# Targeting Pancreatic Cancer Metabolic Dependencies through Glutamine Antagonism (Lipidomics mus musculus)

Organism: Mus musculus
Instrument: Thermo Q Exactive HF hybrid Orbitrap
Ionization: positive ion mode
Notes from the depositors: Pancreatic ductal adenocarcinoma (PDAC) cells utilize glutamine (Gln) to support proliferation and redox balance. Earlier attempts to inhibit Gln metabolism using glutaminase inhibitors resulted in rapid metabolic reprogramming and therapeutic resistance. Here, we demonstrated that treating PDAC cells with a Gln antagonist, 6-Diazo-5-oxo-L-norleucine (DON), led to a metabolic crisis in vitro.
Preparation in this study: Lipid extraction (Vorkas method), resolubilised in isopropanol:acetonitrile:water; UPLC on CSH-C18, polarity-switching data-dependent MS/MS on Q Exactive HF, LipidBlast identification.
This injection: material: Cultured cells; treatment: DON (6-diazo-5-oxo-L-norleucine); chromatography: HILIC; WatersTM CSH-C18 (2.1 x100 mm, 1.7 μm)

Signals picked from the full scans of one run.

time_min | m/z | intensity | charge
0.16 | 450.233 | 2.0e7 | 1
0.16 | 433.207 | 4.5e6 | 1
0.16 | 407.210 | 2.4e5 | -
0.19 | 455.188 | 4.0e6 | 1
0.19 | 491.260 | 5.3e5 | -
0.19 | 351.250 | 3.7e5 | 1
0.71 | 383.204 | 3.2e5 | 1
0.71 | 361.222 | 3.0e5 | 1
0.96 | 403.232 | 1.6e6 | 1
0.96 | 425.214 | 7.4e5 | 1
0.96 | 361.222 | 2.8e5 | 1
1.15 | 713.067 | 4.2e5 | -
1.15 | 715.064 | 3.0e5 | -
1.15 | 711.070 | 2.9e5 | -
1.15 | 355.063 | 2.9e5 | 1
1.26 | 455.188 | 1.3e6 | 1
1.26 | 359.240 | 4.0e5 | 1
1.26 | 545.018 | 3.7e5 | -
1.26 | 463.015 | 3.6e5 | -
1.26 | 383.204 | 3.4e5 | 1
1.26 | 422.075 | 3.4e5 | -
1.26 | 374.056 | 3.0e5 | -
1.26 | 362.095 | 3.0e5 | -
1.26 | 490.963 | 2.8e5 | -
1.26 | 365.157 | 2.0e5 | -
1.28 | 433.004 | 1.0e7 | 1
1.28 | 515.008 | 9.4e6 | 1
1.28 | 500.992 | 5.5e6 | 1
1.28 | 597.011 | 5.0e6 | 1
1.28 | 418.989 | 4.3e6 | 1
1.28 | 582.995 | 3.7e6 | 1
1.28 | 448.978 | 3.2e6 | 1
1.28 | 664.998 | 2.9e6 | 1
1.28 | 530.981 | 2.8e6 | 1
1.28 | 679.014 | 2.6e6 | 1
1.28 | 351.001 | 2.5e6 | 1
1.28 | 747.001 | 1.8e6 | 1
1.28 | 516.966 | 1.7e6 | 1
1.28 | 761.017 | 1.6e6 | -
1.28 | 434.963 | 1.5e6 | 1
